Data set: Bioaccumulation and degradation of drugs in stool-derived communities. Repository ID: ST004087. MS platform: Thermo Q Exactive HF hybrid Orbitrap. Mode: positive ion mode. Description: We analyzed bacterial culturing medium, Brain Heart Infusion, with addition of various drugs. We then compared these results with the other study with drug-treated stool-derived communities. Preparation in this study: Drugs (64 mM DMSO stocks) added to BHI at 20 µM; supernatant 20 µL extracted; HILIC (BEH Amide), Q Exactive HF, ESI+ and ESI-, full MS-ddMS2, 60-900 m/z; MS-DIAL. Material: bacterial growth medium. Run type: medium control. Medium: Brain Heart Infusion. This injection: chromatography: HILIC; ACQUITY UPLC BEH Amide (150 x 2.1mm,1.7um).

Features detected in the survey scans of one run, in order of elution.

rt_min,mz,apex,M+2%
2.56,302.1596,9.3e5,-
2.56,252.0818,8.9e5,-
2.56,300.0542,6.7e5,-
2.56,319.1240,5.8e5,-
2.56,263.1367,4.6e5,-
2.56,242.0012,4.4e5,-
2.56,302.2073,3.9e5,-
2.56,247.1028,3.8e5,-
2.56,320.1081,3.8e5,-
2.56,220.1179,3.6e5,-
2.56,301.1409,3.3e5,-
2.56,239.0890,3.1e5,-
2.56,367.1435,2.3e5,-
2.56,314.1592,2.0e5,-
2.56,257.1359,1.9e5,-
2.57,298.1262,6.7e5,-
2.57,174.0136,5.7e5,-
2.57,148.0345,5.2e5,-
2.57,258.0325,5.1e5,-
2.57,373.9481,3.9e5,-
2.57,484.9493,3.7e5,-
2.57,309.9884,3.4e5,-
2.57,204.0634,3.2e5,-
2.57,509.9226,2.9e5,-
2.57,308.1523,2.2e5,-
2.57,186.1124,2.1e5,-
2.57,204.1343,2.6e6,-
2.57,169.9858,1.7e6,-
2.57,163.1095,1.6e6,-
2.57,148.0967,1.5e6,-
2.57,187.1132,1.4e6,-
2.57,230.1520,1.2e6,-
2.57,148.0038,1.2e6,-
2.57,305.9608,9.6e5,-
2.57,210.0850,9.6e5,-
2.57,130.0863,9.3e5,-
2.57,212.9996,9.0e5,-
2.57,288.1440,7.5e5,-
2.57,102.0916,7.3e5,-
2.57,245.1608,7.1e5,-
2.57,161.5354,6.9e5,-
2.57,162.6925,6.8e5,-
2.57,153.0660,6.2e5,-
2.57,326.0200,5.8e5,-
2.57,254.1498,5.7e5,-
2.57,132.0769,5.5e5,-
2.57,227.1026,5.4e5,-
2.57,237.9732,5.3e5,-
2.57,304.0378,4.3e5,-
2.57,189.0867,3.7e5,-
2.57,125.0211,3.6e5,-
2.57,147.0781,3.4e5,-
2.57,245.0745,3.3e5,-
2.57,303.0709,3.3e5,-
2.57,244.0792,3.2e5,-
2.57,103.0392,3.0e5,-
2.57,128.0179,3.0e5,-
2.57,211.0690,2.9e5,-
2.57,441.9353,2.8e5,-
2.57,69.0354,2.3e5,-
2.57,334.1856,2.1e5,-
2.57,178.0863,2.1e5,-
2.57,60.2889,1.8e5,-
2.57,86.0968,1.7e5,-
2.58,173.0921,2.5e6,-
2.58,116.0708,1.7e6,-
2.58,118.1228,1.0e6,-
2.58,157.0972,9.4e5,-
2.58,156.1020,8.6e5,-
2.58,282.1922,6.8e5,-
2.58,275.1602,6.3e5,-
2.58,119.0897,6.1e5,-
2.58,222.1125,6.0e5,-
2.58,195.0741,6.0e5,-
2.58,82.0655,5.0e5,-
2.58,259.0049,4.5e5,-
2.58,130.1591,3.2e5,-
2.58,234.9815,3.1e5,-
2.58,158.1177,2.8e5,-
2.58,157.0834,2.8e5,-
2.58,76.0761,2.8e5,-
2.58,60.2881,2.7e5,-
2.58,416.9616,2.6e5,-
2.58,263.0113,2.5e5,-
2.58,237.1209,2.4e5,-
2.58,60.0814,1.9e5,-
2.59,95.0607,1.3e6,-
2.59,280.9869,8.0e5,-
2.59,211.1053,5.5e5,-
2.59,189.1232,3.9e5,-
2.59,302.9689,2.9e5,-
2.59,245.1496,2.6e5,-
2.59,136.0482,8.7e5,-
2.59,176.1280,4.4e5,-
2.59,233.0783,3.2e5,-
2.60,155.0815,1.5e6,-
2.60,88.0761,1.0e6,-
2.60,132.1019,9.0e5,-
2.60,262.0380,8.8e5,-
2.60,128.0707,6.6e5,-
